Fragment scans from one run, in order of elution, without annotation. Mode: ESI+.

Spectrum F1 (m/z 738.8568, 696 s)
117.096 | 92%
175.138 | 79%
409.272 | 82%
431.282 | 85%
433.280 | 100%
438.289 | 92%
447.293 | 95%
460.303 | 88%
467.311 | 71%
489.324 | 96%
496.332 | 88%
621.419 | 79%
679.463 | 74%
723.487 | 90%

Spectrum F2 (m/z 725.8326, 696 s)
389.252 | 5%
409.271 | 9%
438.290 | 9%
447.294 | 6%
467.311 | 8%
496.332 | 7%
505.338 | 6%
525.354 | 6%
679.459 | 7%
706.153 | 26%
706.487 | 33%
706.822 | 16%
707.156 | 8%
725.834 | 100%

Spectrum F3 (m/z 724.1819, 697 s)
117.096 | 18%
409.269 | 17%
438.289 | 20%
447.296 | 21%
467.311 | 20%
563.376 | 18%
621.417 | 20%
706.151 | 50%
706.487 | 51%
706.819 | 29%
720.828 | 73%
721.161 | 100%
721.497 | 68%
721.828 | 41%

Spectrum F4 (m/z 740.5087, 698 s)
117.097 | 4%
402.261 | 4%
409.270 | 4%
431.283 | 4%
438.292 | 4%
447.295 | 4%
460.304 | 4%
467.312 | 5%
489.323 | 4%
496.334 | 4%
518.346 | 4%
679.462 | 4%
737.501 | 5%
740.509 | 100%

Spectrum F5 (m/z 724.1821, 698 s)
117.096 | 44%
389.254 | 44%
409.269 | 52%
438.291 | 56%
447.294 | 52%
467.311 | 56%
496.333 | 49%
621.421 | 44%
679.461 | 47%
706.150 | 62%
706.487 | 71%
720.829 | 72%
721.162 | 100%
721.494 | 76%

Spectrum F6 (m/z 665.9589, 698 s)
133.092 | 51%
226.957 | 46%
438.295 | 46%
453.295 | 47%
489.321 | 49%
490.318 | 53%
496.333 | 64%
525.354 | 67%
540.355 | 47%
663.446 | 91%
663.696 | 100%
663.944 | 76%
664.200 | 50%
665.956 | 79%

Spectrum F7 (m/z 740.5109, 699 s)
117.097 | 4%
409.271 | 4%
431.284 | 4%
433.280 | 4%
438.293 | 4%
447.297 | 4%
460.304 | 5%
467.313 | 4%
489.324 | 5%
496.335 | 4%
518.345 | 4%
723.490 | 4%
737.502 | 5%
740.511 | 100%

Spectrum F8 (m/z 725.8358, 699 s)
380.251 | 5%
389.253 | 5%
409.271 | 7%
438.291 | 9%
447.296 | 7%
467.312 | 9%
496.333 | 6%
505.338 | 5%
525.356 | 5%
621.422 | 6%
679.463 | 7%
706.155 | 6%
706.487 | 8%
725.836 | 100%

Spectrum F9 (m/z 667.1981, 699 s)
226.956 | 5%
410.260 | 5%
417.268 | 5%
447.296 | 5%
461.287 | 4%
475.313 | 4%
482.325 | 4%
496.332 | 5%
526.344 | 4%
533.356 | 4%
577.380 | 4%
591.394 | 4%
637.416 | 4%
667.200 | 100%

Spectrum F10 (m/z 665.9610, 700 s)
226.956 | 64%
409.269 | 45%
417.267 | 47%
439.286 | 40%
446.290 | 46%
467.310 | 42%
475.304 | 40%
504.333 | 43%
533.348 | 43%
562.874 | 40%
621.415 | 49%
663.440 | 100%
663.690 | 65%
665.959 | 98%

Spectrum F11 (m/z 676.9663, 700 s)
117.096 | 50%
175.139 | 53%
177.116 | 38%
389.249 | 46%
409.272 | 77%
431.278 | 37%
461.299 | 39%
467.313 | 77%
496.337 | 46%
504.329 | 42%
540.358 | 47%
541.351 | 38%
547.373 | 41%
676.972 | 100%

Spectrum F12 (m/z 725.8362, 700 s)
117.097 | 5%
380.250 | 5%
389.255 | 5%
409.271 | 8%
438.292 | 9%
447.296 | 7%
467.312 | 8%
496.334 | 7%
505.339 | 6%
525.354 | 6%
563.380 | 5%
621.421 | 5%
679.462 | 6%
725.836 | 100%

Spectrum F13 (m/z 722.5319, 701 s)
117.097 | 58%
380.251 | 54%
389.255 | 69%
409.272 | 90%
438.291 | 92%
447.296 | 80%
467.313 | 100%
467.815 | 60%
496.333 | 83%
505.338 | 68%
525.355 | 75%
563.380 | 66%
621.421 | 69%
679.462 | 79%

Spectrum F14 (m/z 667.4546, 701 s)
117.097 | 8%
175.138 | 5%
403.258 | 5%
446.293 | 5%
447.291 | 5%
475.308 | 7%
504.327 | 5%
505.333 | 7%
511.340 | 6%
525.354 | 5%
533.353 | 11%
554.373 | 6%
563.373 | 5%
667.450 | 100%

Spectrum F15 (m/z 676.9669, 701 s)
117.095 | 83%
175.138 | 84%
389.256 | 88%
409.272 | 89%
433.268 | 69%
438.292 | 100%
467.312 | 72%
489.325 | 63%
525.855 | 66%
607.393 | 62%
656.448 | 80%
665.438 | 87%
675.452 | 71%
676.964 | 67%

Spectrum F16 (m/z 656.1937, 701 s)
99.086 | 3%
395.254 | 4%
424.274 | 5%
453.301 | 3%
475.306 | 4%
482.322 | 3%
496.331 | 3%
497.325 | 3%
504.327 | 3%
562.382 | 5%
584.392 | 4%
652.690 | 5%
652.933 | 4%
656.194 | 100%

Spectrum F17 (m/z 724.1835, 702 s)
117.097 | 63%
380.250 | 56%
389.255 | 71%
409.271 | 83%
438.292 | 100%
447.295 | 98%
467.312 | 92%
496.332 | 80%
505.337 | 83%
525.353 | 68%
554.374 | 52%
563.379 | 68%
621.420 | 84%
679.460 | 88%

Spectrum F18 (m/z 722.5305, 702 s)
380.250 | 63%
389.254 | 59%
409.270 | 84%
438.292 | 100%
438.793 | 49%
447.295 | 78%
467.313 | 97%
496.333 | 88%
496.835 | 51%
505.337 | 73%
525.354 | 68%
563.381 | 58%
621.420 | 68%
679.461 | 73%

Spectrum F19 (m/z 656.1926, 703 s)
419.266 | 3%
439.286 | 4%
447.292 | 3%
453.292 | 3%
461.289 | 4%
482.319 | 4%
490.323 | 4%
497.323 | 4%
511.339 | 4%
526.342 | 4%
540.357 | 4%
554.375 | 3%
569.382 | 4%
656.191 | 100%

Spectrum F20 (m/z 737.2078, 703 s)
117.097 | 72%
389.252 | 63%
402.261 | 74%
409.270 | 80%
431.283 | 82%
433.280 | 60%
438.290 | 89%
447.296 | 67%
460.305 | 100%
467.313 | 74%
489.325 | 85%
496.334 | 87%
518.346 | 75%
679.464 | 71%

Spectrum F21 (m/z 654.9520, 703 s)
117.096 | 99%
395.257 | 73%
424.277 | 96%
432.277 | 62%
475.311 | 77%
482.319 | 91%
482.818 | 65%
511.340 | 100%
518.340 | 67%
526.352 | 64%
563.364 | 75%
652.436 | 61%
652.693 | 68%
652.939 | 70%

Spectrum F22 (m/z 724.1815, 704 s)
117.097 | 61%
389.253 | 67%
409.270 | 83%
438.291 | 95%
438.792 | 52%
447.295 | 90%
467.311 | 100%
496.331 | 90%
496.835 | 51%
505.336 | 77%
525.354 | 70%
563.377 | 79%
621.419 | 78%
679.462 | 91%

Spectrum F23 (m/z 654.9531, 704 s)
117.099 | 74%
226.954 | 75%
409.270 | 72%
424.275 | 100%
447.292 | 84%
468.301 | 88%
475.302 | 78%
497.323 | 82%
519.337 | 74%
526.338 | 67%
554.378 | 75%
598.400 | 82%
652.437 | 100%
652.687 | 82%

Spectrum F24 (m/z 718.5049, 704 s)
117.097 | 70%
175.138 | 60%
380.248 | 48%
389.255 | 59%
409.270 | 74%
438.291 | 83%
447.296 | 100%
467.314 | 74%
496.333 | 67%
505.336 | 77%
525.353 | 44%
563.378 | 58%
621.422 | 73%
679.462 | 75%

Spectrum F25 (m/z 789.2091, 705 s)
117.098 | 5%
175.138 | 3%
446.289 | 3%
447.293 | 4%
467.313 | 5%
475.309 | 4%
496.332 | 3%
504.333 | 4%
505.335 | 3%
679.458 | 4%
740.174 | 4%
740.510 | 5%
740.841 | 3%
789.208 | 100%

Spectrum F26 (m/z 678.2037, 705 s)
117.097 | 8%
438.291 | 7%
447.292 | 5%
460.302 | 6%
467.313 | 7%
467.813 | 7%
496.332 | 9%
525.353 | 10%
549.340 | 6%
554.376 | 7%
583.396 | 5%
641.435 | 5%
669.408 | 5%
678.205 | 100%

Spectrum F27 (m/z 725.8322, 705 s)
380.248 | 4%
389.253 | 5%
409.269 | 6%
438.290 | 7%
447.294 | 6%
467.310 | 7%
467.811 | 4%
496.330 | 6%
505.335 | 5%
525.352 | 5%
563.377 | 4%
621.417 | 5%
679.460 | 6%
725.832 | 100%

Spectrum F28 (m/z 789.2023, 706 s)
117.097 | 5%
417.268 | 4%
438.290 | 3%
446.286 | 4%
447.294 | 4%
467.308 | 4%
475.310 | 5%
504.327 | 4%
533.349 | 3%
737.501 | 4%
740.171 | 4%
740.511 | 5%
740.845 | 4%
789.205 | 100%

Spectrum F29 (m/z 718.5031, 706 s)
117.096 | 74%
175.137 | 56%
380.248 | 61%
389.252 | 66%
409.269 | 89%
438.290 | 82%
447.293 | 100%
467.312 | 91%
496.332 | 69%
505.334 | 72%
525.353 | 60%
563.377 | 63%
621.418 | 72%
679.458 | 74%

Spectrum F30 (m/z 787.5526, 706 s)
117.097 | 81%
175.137 | 66%
409.270 | 78%
446.286 | 77%
447.296 | 63%
475.301 | 75%
504.327 | 100%
505.335 | 63%
591.387 | 57%
621.417 | 70%
679.467 | 60%
737.500 | 65%
740.507 | 98%
740.839 | 84%

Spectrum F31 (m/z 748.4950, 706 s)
725.496 | 91%
725.832 | 100%
726.166 | 70%
726.501 | 36%
726.835 | 18%
727.169 | 5%
744.843 | 15%
745.177 | 20%
745.514 | 11%
745.844 | 7%

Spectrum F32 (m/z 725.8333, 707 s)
380.248 | 4%
389.253 | 5%
409.268 | 5%
438.290 | 7%
447.294 | 6%
467.311 | 7%
467.813 | 4%
496.332 | 6%
505.334 | 4%
525.352 | 5%
563.377 | 4%
621.417 | 5%
679.461 | 5%
725.833 | 100%

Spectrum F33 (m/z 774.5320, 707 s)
117.096 | 5%
175.138 | 4%
424.275 | 4%
453.296 | 4%
467.311 | 4%
482.314 | 5%
511.337 | 5%
511.843 | 3%
725.501 | 9%
725.833 | 15%
726.168 | 10%
726.502 | 3%
737.498 | 4%
774.530 | 100%

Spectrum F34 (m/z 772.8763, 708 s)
117.097 | 35%
175.137 | 33%
233.178 | 23%
409.269 | 25%
424.274 | 25%
453.296 | 29%
482.317 | 24%
511.335 | 31%
569.378 | 24%
725.497 | 87%
725.832 | 100%
726.168 | 53%
726.498 | 24%
737.501 | 30%

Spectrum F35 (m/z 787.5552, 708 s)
117.096 | 79%
157.128 | 67%
175.139 | 85%
417.268 | 73%
438.290 | 88%
447.294 | 71%
496.332 | 98%
504.329 | 66%
505.336 | 77%
533.352 | 99%
679.460 | 78%
695.454 | 65%
740.172 | 65%
740.507 | 100%

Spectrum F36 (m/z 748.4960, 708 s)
725.499 | 92%
725.833 | 100%
726.167 | 60%
726.502 | 38%
726.834 | 15%
727.169 | 5%
744.845 | 20%
745.179 | 25%
745.514 | 17%
745.850 | 11%
746.183 | 5%

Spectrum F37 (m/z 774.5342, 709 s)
117.097 | 4%
409.270 | 5%
419.267 | 4%
424.277 | 5%
438.294 | 4%
453.298 | 5%
467.312 | 4%
482.320 | 4%
496.332 | 4%
725.501 | 8%
725.836 | 11%
726.172 | 7%
726.502 | 4%
774.535 | 100%

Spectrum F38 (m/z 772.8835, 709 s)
117.097 | 43%
157.128 | 30%
175.139 | 37%
424.275 | 31%
438.293 | 35%
453.299 | 33%
467.311 | 32%
482.319 | 44%
511.339 | 42%
540.362 | 34%
725.503 | 89%
725.839 | 100%
726.170 | 72%
737.508 | 35%

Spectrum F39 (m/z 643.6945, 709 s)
133.093 | 42%
424.277 | 50%
432.276 | 42%
439.284 | 44%
461.294 | 45%
467.318 | 57%
504.336 | 51%
525.351 | 44%
533.354 | 58%
569.385 | 42%
583.400 | 53%
640.414 | 100%
640.914 | 96%
641.434 | 57%

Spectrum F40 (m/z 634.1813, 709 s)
90.981 | 4%
158.970 | 11%
226.958 | 20%
417.269 | 4%
438.294 | 4%
460.303 | 4%
482.319 | 3%
511.848 | 3%
547.361 | 3%
621.424 | 3%
630.671 | 4%
631.411 | 12%
632.417 | 3%
634.180 | 100%

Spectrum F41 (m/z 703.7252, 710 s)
117.098 | 8%
133.091 | 6%
175.139 | 7%
226.956 | 17%
403.253 | 6%
438.290 | 6%
447.292 | 6%
467.311 | 6%
497.329 | 6%
504.332 | 6%
505.334 | 7%
667.449 | 6%
700.475 | 9%
703.725 | 100%

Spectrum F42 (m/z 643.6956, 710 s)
99.087 | 59%
117.097 | 67%
133.093 | 51%
402.261 | 51%
409.273 | 71%
438.287 | 55%
467.315 | 83%
519.345 | 51%
525.357 | 63%
554.375 | 60%
640.423 | 100%
640.911 | 75%
641.427 | 67%
641.931 | 66%

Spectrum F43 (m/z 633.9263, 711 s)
90.982 | 6%
158.970 | 13%
175.139 | 4%
226.955 | 23%
461.304 | 4%
475.308 | 4%
489.313 | 4%
490.319 | 4%
583.400 | 4%
630.687 | 4%
630.928 | 5%
631.401 | 14%
632.409 | 7%
633.931 | 100%

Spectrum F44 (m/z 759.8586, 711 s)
117.097 | 5%
175.138 | 5%
409.271 | 5%
431.284 | 6%
438.291 | 5%
460.306 | 6%
467.314 | 7%
489.321 | 5%
489.826 | 5%
505.337 | 5%
740.179 | 10%
740.513 | 14%
740.847 | 8%
759.859 | 100%

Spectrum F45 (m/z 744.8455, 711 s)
409.269 | 6%
467.314 | 6%
679.459 | 5%
725.500 | 94%
725.836 | 100%
726.169 | 63%
726.505 | 29%
726.841 | 11%
737.499 | 6%
740.842 | 11%
741.180 | 38%
741.515 | 23%
741.849 | 8%
744.848 | 64%

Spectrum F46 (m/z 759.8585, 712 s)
117.097 | 5%
409.268 | 4%
431.284 | 4%
438.290 | 6%
447.296 | 5%
460.306 | 5%
467.311 | 5%
489.329 | 5%
518.348 | 5%
723.486 | 4%
740.175 | 6%
740.512 | 7%
740.845 | 5%
759.857 | 100%

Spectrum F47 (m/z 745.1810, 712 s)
409.271 | 9%
438.290 | 7%
467.314 | 8%
496.338 | 7%
679.457 | 6%
725.498 | 80%
725.834 | 100%
726.169 | 55%
726.500 | 24%
726.839 | 8%
737.502 | 6%
741.516 | 14%
741.847 | 6%
745.182 | 96%

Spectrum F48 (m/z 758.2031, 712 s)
117.096 | 72%
380.248 | 64%
402.260 | 69%
409.270 | 81%
438.292 | 78%
447.296 | 74%
460.301 | 97%
467.313 | 70%
496.332 | 67%
518.347 | 73%
737.504 | 64%
740.507 | 93%
754.846 | 87%
755.182 | 100%

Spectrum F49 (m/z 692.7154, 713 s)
117.095 | 6%
175.137 | 5%
177.118 | 6%
226.952 | 5%
475.311 | 5%
525.349 | 5%
533.349 | 5%
541.342 | 5%
554.383 | 5%
562.371 | 6%
689.217 | 12%
689.457 | 9%
689.713 | 7%
692.716 | 100%

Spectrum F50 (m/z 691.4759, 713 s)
175.137 | 40%
226.954 | 48%
409.270 | 31%
446.288 | 31%
461.296 | 33%
467.310 | 33%
483.323 | 35%
496.334 | 34%
688.710 | 36%
688.957 | 65%
689.205 | 94%
689.460 | 100%
689.711 | 31%
691.477 | 35%

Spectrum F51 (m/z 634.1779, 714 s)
158.969 | 6%
226.955 | 14%
380.254 | 3%
439.286 | 3%
447.300 | 3%
461.295 | 3%
467.310 | 4%
475.308 | 3%
496.333 | 3%
497.326 | 3%
505.340 | 3%
518.339 | 3%
631.402 | 3%
634.178 | 100%

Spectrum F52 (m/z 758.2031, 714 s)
117.097 | 83%
175.139 | 89%
431.284 | 83%
438.290 | 79%
447.294 | 94%
460.302 | 82%
467.312 | 94%
489.325 | 78%
496.330 | 100%
518.346 | 95%
525.350 | 91%
554.375 | 77%
621.416 | 78%
755.188 | 81%

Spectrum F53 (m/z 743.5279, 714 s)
389.253 | 9%
409.269 | 9%
447.292 | 10%
467.313 | 9%
496.330 | 9%
621.418 | 8%
725.499 | 47%
725.833 | 47%
726.167 | 22%
740.174 | 56%
740.509 | 100%
740.843 | 57%
741.176 | 32%
741.511 | 15%

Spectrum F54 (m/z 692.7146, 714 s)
117.096 | 5%
175.138 | 4%
380.249 | 6%
409.267 | 5%
417.263 | 5%
424.279 | 7%
446.284 | 6%
447.290 | 5%
475.310 | 5%
526.343 | 5%
533.349 | 4%
563.367 | 6%
689.451 | 8%
692.714 | 100%

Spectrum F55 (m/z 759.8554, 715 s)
117.097 | 5%
402.259 | 4%
409.268 | 4%
431.281 | 4%
438.290 | 4%
447.294 | 3%
460.301 | 3%
467.311 | 5%
489.323 | 4%
496.333 | 4%
518.344 | 4%
547.364 | 3%
737.498 | 3%
759.855 | 100%

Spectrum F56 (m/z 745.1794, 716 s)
380.247 | 6%
409.270 | 10%
438.289 | 9%
447.296 | 7%
467.309 | 9%
467.812 | 6%
496.332 | 6%
525.352 | 6%
725.498 | 23%
725.832 | 23%
726.167 | 13%
726.503 | 6%
737.502 | 5%
745.180 | 100%

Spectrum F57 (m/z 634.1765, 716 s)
158.969 | 6%
226.955 | 9%
409.267 | 3%
447.302 | 3%
467.309 | 4%
496.330 | 3%
496.830 | 3%
525.350 | 3%
525.857 | 4%
547.362 | 3%
554.875 | 3%
631.403 | 5%
632.419 | 3%
634.177 | 100%

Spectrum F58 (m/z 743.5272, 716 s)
409.269 | 28%
438.289 | 29%
467.309 | 35%
496.330 | 27%
525.352 | 27%
679.458 | 29%
725.498 | 58%
725.833 | 57%
726.169 | 28%
737.501 | 27%
740.171 | 51%
740.505 | 100%
740.841 | 57%
741.175 | 30%

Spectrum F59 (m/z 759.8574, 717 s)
117.096 | 4%
402.262 | 3%
409.271 | 3%
431.282 | 4%
438.290 | 4%
447.295 | 3%
460.304 | 4%
467.312 | 4%
489.324 | 4%
496.333 | 4%
518.346 | 3%
723.487 | 3%
737.501 | 3%
759.857 | 100%

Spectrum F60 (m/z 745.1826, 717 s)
389.254 | 6%
409.270 | 8%
438.290 | 9%
447.295 | 6%
467.311 | 8%
496.331 | 6%
505.336 | 5%
525.353 | 6%
679.458 | 5%
725.497 | 12%
725.833 | 13%
726.167 | 7%
737.502 | 7%
745.182 | 100%

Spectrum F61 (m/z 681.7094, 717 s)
133.092 | 4%
432.274 | 5%
439.282 | 4%
446.286 | 5%
453.300 | 4%
533.350 | 4%
555.367 | 5%
562.377 | 4%
598.399 | 4%
678.210 | 5%
678.451 | 5%
678.954 | 4%
679.461 | 4%
681.709 | 100%

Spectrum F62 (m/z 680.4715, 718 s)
117.097 | 29%
417.267 | 33%
475.304 | 27%
519.334 | 30%
533.350 | 25%
548.356 | 37%
562.366 | 26%
676.977 | 27%
677.215 | 32%
677.409 | 100%
677.953 | 43%
678.206 | 67%
678.416 | 40%
678.459 | 47%

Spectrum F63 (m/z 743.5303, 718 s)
117.097 | 50%
389.255 | 48%
409.271 | 68%
438.292 | 72%
447.295 | 73%
467.313 | 69%
496.332 | 69%
505.337 | 53%
525.353 | 64%
563.379 | 45%
679.463 | 56%
725.499 | 59%
737.501 | 66%
740.506 | 100%

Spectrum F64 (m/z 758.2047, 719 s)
117.096 | 85%
402.264 | 67%
409.270 | 70%
431.284 | 100%
433.281 | 63%
438.291 | 77%
447.296 | 87%
460.303 | 83%
467.313 | 92%
489.326 | 92%
496.333 | 78%
505.337 | 73%
518.346 | 77%
737.500 | 64%

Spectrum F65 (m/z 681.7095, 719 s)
117.096 | 3%
389.247 | 4%
409.273 | 4%
417.266 | 4%
475.306 | 4%
496.334 | 4%
497.324 | 4%
511.335 | 5%
518.339 | 4%
591.392 | 3%
678.202 | 4%
678.446 | 5%
679.463 | 5%
681.709 | 100%

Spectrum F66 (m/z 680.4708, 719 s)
395.253 | 27%
417.265 | 31%
468.304 | 36%
475.308 | 28%
533.347 | 33%
659.945 | 29%
677.409 | 100%
677.456 | 62%
677.712 | 34%
677.958 | 53%
678.207 | 53%
678.424 | 46%
678.446 | 53%
680.470 | 35%

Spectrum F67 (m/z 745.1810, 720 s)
380.249 | 5%
409.270 | 7%
438.291 | 9%
447.296 | 6%
467.312 | 9%
467.813 | 4%
496.332 | 8%
496.834 | 4%
505.337 | 5%
525.353 | 6%
621.419 | 5%
679.463 | 6%
737.503 | 7%
745.182 | 100%

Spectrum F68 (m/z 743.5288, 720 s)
389.255 | 57%
409.270 | 80%
438.292 | 100%
447.294 | 73%
467.312 | 86%
496.333 | 83%
505.335 | 62%
525.353 | 67%
554.374 | 49%
563.377 | 60%
621.420 | 57%
679.459 | 61%
737.502 | 71%
740.506 | 58%

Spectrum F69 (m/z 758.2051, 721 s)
117.097 | 84%
409.272 | 76%
431.284 | 82%
433.280 | 62%
438.290 | 97%
447.294 | 72%
460.304 | 75%
467.312 | 100%
489.326 | 82%
496.331 | 68%
518.346 | 56%
547.366 | 71%
679.458 | 65%
723.488 | 73%

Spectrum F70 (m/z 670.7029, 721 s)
395.254 | 4%
424.274 | 5%
439.282 | 5%
446.288 | 4%
453.294 | 6%
468.297 | 5%
475.311 | 5%
511.340 | 5%
562.370 | 4%
577.380 | 4%
591.391 | 4%
667.195 | 6%
667.445 | 7%
670.703 | 100%

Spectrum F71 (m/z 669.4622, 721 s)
117.097 | 18%
226.955 | 24%
562.373 | 19%
584.391 | 16%
591.393 | 19%
613.902 | 17%
665.960 | 54%
666.208 | 99%
666.459 | 100%
666.708 | 62%
666.957 | 52%
667.203 | 52%
667.443 | 41%
667.700 | 17%

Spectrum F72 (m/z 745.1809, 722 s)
380.249 | 5%
389.253 | 5%
409.271 | 7%
438.290 | 8%
447.295 | 7%
467.312 | 8%
467.813 | 5%
496.333 | 7%
505.338 | 5%
525.353 | 6%
621.419 | 5%
679.461 | 5%
737.504 | 7%
745.182 | 100%

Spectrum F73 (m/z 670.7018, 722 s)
117.096 | 3%
133.091 | 4%
345.209 | 3%
453.297 | 4%
461.296 | 3%
475.312 | 3%
490.307 | 3%
504.327 | 5%
526.345 | 4%
533.353 | 4%
584.386 | 3%
667.200 | 4%
667.445 | 4%
670.701 | 100%

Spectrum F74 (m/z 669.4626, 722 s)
117.096 | 21%
226.954 | 24%
424.276 | 17%
519.340 | 14%
533.352 | 16%
555.366 | 14%
563.368 | 14%
665.959 | 63%
666.210 | 88%
666.456 | 100%
666.706 | 53%
666.954 | 58%
667.201 | 43%
667.442 | 42%

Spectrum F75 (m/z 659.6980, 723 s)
157.128 | 4%
453.295 | 4%
467.311 | 5%
475.309 | 4%
482.322 | 4%
504.328 | 5%
511.338 | 5%
569.373 | 7%
598.396 | 4%
656.191 | 13%
656.442 | 13%
656.693 | 9%
656.940 | 5%
659.695 | 100%

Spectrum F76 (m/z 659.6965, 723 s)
117.097 | 5%
226.956 | 5%
438.295 | 6%
446.295 | 5%
467.312 | 5%
475.307 | 5%
482.319 | 6%
511.333 | 5%
540.357 | 5%
656.193 | 9%
656.447 | 12%
656.689 | 7%
656.944 | 6%
659.699 | 100%

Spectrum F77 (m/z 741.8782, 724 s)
380.250 | 54%
389.254 | 56%
409.272 | 80%
438.292 | 100%
447.296 | 71%
467.313 | 100%
496.333 | 83%
505.336 | 56%
525.355 | 76%
554.376 | 47%
563.378 | 56%
621.422 | 48%
679.463 | 69%
737.505 | 79%

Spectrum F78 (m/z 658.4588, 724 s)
389.255 | 21%
417.271 | 18%
438.289 | 27%
447.297 | 18%
453.298 | 17%
467.309 | 22%
468.302 | 18%
482.321 | 20%
497.328 | 18%
655.940 | 74%
656.194 | 100%
656.445 | 58%
656.695 | 28%
656.948 | 21%

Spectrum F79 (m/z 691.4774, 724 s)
117.097 | 42%
175.137 | 45%
226.957 | 48%
380.251 | 41%
438.292 | 48%
467.310 | 42%
496.339 | 41%
505.336 | 44%
554.372 | 39%
670.956 | 100%
671.205 | 60%
671.455 | 50%
679.461 | 37%
689.450 | 39%

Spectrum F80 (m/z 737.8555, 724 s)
117.097 | 97%
175.138 | 73%
389.253 | 72%
409.272 | 90%
438.292 | 94%
447.297 | 100%
467.314 | 95%
496.333 | 77%
505.337 | 89%
525.355 | 58%
554.376 | 52%
563.380 | 76%
621.422 | 69%
679.461 | 76%

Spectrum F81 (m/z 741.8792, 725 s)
380.249 | 57%
389.254 | 57%
409.270 | 73%
438.291 | 90%
447.296 | 76%
467.312 | 100%
496.333 | 86%
505.339 | 61%
525.355 | 74%
554.375 | 54%
563.379 | 56%
621.422 | 56%
679.463 | 71%
737.504 | 82%

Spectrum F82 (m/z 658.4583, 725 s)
117.095 | 31%
424.275 | 38%
438.294 | 32%
453.298 | 38%
467.312 | 31%
468.305 | 31%
475.310 | 42%
482.820 | 36%
540.358 | 42%
569.385 | 32%
655.943 | 80%
656.196 | 100%
656.446 | 79%
656.694 | 37%

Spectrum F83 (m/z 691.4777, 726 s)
117.096 | 31%
226.956 | 38%
380.251 | 30%
389.252 | 36%
409.270 | 39%
467.315 | 46%
496.340 | 43%
525.362 | 34%
554.375 | 30%
583.397 | 33%
670.700 | 34%
670.958 | 100%
671.203 | 53%
671.454 | 45%

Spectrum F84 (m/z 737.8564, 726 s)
117.096 | 94%
175.138 | 73%
389.253 | 72%
409.272 | 72%
438.293 | 91%
447.295 | 89%
467.313 | 100%
496.336 | 76%
505.338 | 78%
525.355 | 64%
554.376 | 51%
563.380 | 70%
621.422 | 72%
679.465 | 79%

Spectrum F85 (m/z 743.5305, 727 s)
380.249 | 58%
389.254 | 65%
409.271 | 78%
438.292 | 100%
447.296 | 81%
467.312 | 100%
496.334 | 86%
505.336 | 69%
525.354 | 77%
554.374 | 56%
563.377 | 61%
621.420 | 78%
679.462 | 77%
737.504 | 97%

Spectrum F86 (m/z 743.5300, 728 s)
117.097 | 67%
389.254 | 67%
409.270 | 88%
438.291 | 96%
447.296 | 87%
467.312 | 100%
496.334 | 97%
505.337 | 72%
525.355 | 78%
554.375 | 63%
563.378 | 69%
621.419 | 80%
679.461 | 84%
737.503 | 89%

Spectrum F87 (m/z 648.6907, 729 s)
175.137 | 5%
388.244 | 5%
402.260 | 5%
409.273 | 4%
453.292 | 4%
482.316 | 5%
511.339 | 5%
519.327 | 4%
548.362 | 4%
612.411 | 4%
645.183 | 5%
645.432 | 7%
646.430 | 5%
648.689 | 100%

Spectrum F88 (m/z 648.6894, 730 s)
117.097 | 5%
431.282 | 5%
446.288 | 4%
453.295 | 5%
467.312 | 4%
468.305 | 4%
496.333 | 4%
511.339 | 5%
525.352 | 4%
540.362 | 4%
583.396 | 5%
645.183 | 5%
645.681 | 6%
648.689 | 100%

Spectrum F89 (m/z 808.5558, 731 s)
117.097 | 5%
157.128 | 4%
175.138 | 4%
409.272 | 5%
417.267 | 4%
438.291 | 5%
446.289 | 4%
447.295 | 4%
467.313 | 4%
475.312 | 5%
496.335 | 4%
504.329 | 5%
525.353 | 4%
808.556 | 100%

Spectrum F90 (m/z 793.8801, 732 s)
117.096 | 4%
157.128 | 4%
409.271 | 5%
424.276 | 4%
438.291 | 5%
453.297 | 4%
467.312 | 4%
496.333 | 4%
525.353 | 4%
540.360 | 4%
744.844 | 6%
745.185 | 8%
745.514 | 5%
793.880 | 100%

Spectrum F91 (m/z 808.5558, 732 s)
117.097 | 4%
175.138 | 4%
417.268 | 4%
446.291 | 4%
467.314 | 4%
475.309 | 4%
496.336 | 4%
504.332 | 4%
505.333 | 3%
533.353 | 3%
621.419 | 4%
679.461 | 3%
795.550 | 4%
808.555 | 100%

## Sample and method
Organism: Mus musculus
Acquired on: impact
Preparation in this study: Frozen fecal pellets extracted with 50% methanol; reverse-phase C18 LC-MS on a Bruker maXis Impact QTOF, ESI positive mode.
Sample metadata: method: LC-MS C18 positive ESI, maXis Impact; extract: 50% methanol; material: feces; treatment: Trypanosoma cruzi infection (CL+Luc); latitude and longitude as deposited: 32.84 N, 117.26 W; infection phase: post; time: day 21 post-infection; health: Chagas disease (infected)
Tags: Chagas, fecal, Trypanosoma cruzi
